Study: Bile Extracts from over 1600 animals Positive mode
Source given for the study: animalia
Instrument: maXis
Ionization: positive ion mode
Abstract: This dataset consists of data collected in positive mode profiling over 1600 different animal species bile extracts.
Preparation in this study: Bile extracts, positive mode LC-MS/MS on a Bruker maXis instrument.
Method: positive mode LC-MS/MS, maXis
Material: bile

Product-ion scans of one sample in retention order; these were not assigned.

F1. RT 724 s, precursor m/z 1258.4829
strong (>30%): 782.569 783.570
medium (5-30%): 146.990 226.948 362.922 416.967 430.911 599.495 723.482 782.385 782.441 784.480 784.557 797.916 808.587 850.500 850.557 851.488 851.561 852.569 918.561 938.303

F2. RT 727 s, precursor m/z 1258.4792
strong (>30%): 782.567 783.571
medium (5-30%): 226.950 599.486 723.449 723.490 724.503 782.381 782.486 783.360 783.406 784.545 784.586 808.525 808.576 809.594 850.562 851.549
weak (<5%): 352.887 785.514 841.554 852.581

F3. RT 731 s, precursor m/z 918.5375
strong (>30%): 146.981 723.484 782.565 783.567
medium (5-30%): 577.518 578.523 599.495 600.507 723.372 724.491 784.570
weak (<5%): 147.984 467.255 577.403 599.329 601.501 723.285 725.489 780.556 782.332 783.416 785.587

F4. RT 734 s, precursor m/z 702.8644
strong (>30%): 226.951
medium (5-30%): 158.962 227.956 362.923
weak (<5%): 184.072 294.939 430.911

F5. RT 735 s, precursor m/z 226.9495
strong (>30%): 162.991
medium (5-30%): 141.928 164.989 172.988 186.010

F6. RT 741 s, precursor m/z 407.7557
strong (>30%): 163.012 184.074 335.158 355.191
medium (5-30%): 125.000 135.003 174.989 181.022 189.005 203.019 264.267 327.164 330.030 333.157 336.189 337.174 338.178 351.154 353.184 354.192 355.084 356.196

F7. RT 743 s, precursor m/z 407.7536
strong (>30%): 163.017 184.073 335.164 355.193
medium (5-30%): 125.000 174.988 181.020 189.007 199.020 256.006 264.266 283.115 330.043 333.155 336.145 336.190 337.181 347.201 353.080 353.179 354.191 356.196

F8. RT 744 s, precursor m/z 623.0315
strong (>30%): 393.970 477.990 540.007 623.029
medium (5-30%): 269.936 270.983 289.933 290.929 309.953 329.963 331.951 351.957 353.958 373.953 413.973 415.978 455.989 457.984 475.998 539.886 541.013 558.015

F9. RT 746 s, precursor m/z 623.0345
strong (>30%): 477.990 540.007 558.016 623.032
medium (5-30%): 125.990 287.942 289.945 329.957 331.954 333.948 351.961 353.949 373.964 393.969 395.969 413.979 415.977 455.988 457.982 475.991 478.988 541.006

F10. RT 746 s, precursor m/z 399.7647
strong (>30%): 331.214 339.217 357.226
medium (5-30%): 115.963 116.973 125.002 131.976 133.969 149.986 163.017 177.984 184.073 216.979 247.933 258.040 313.203 321.209 337.208 340.225 357.133 358.241 373.972

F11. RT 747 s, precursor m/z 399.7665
strong (>30%): 339.215 357.230
medium (5-30%): 115.957 125.001 133.971 163.015 181.023 184.072 216.982 224.939 295.196 313.204 321.206 331.218 337.205 340.222 354.228 358.233
weak (<5%): 151.980 310.921 322.230 341.220

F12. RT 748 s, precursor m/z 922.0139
strong (>30%): 922.027
medium (5-30%): 146.985 184.074 242.104 301.133 622.029 644.023 682.725 789.982
weak (<5%): 140.090 710.638 712.379
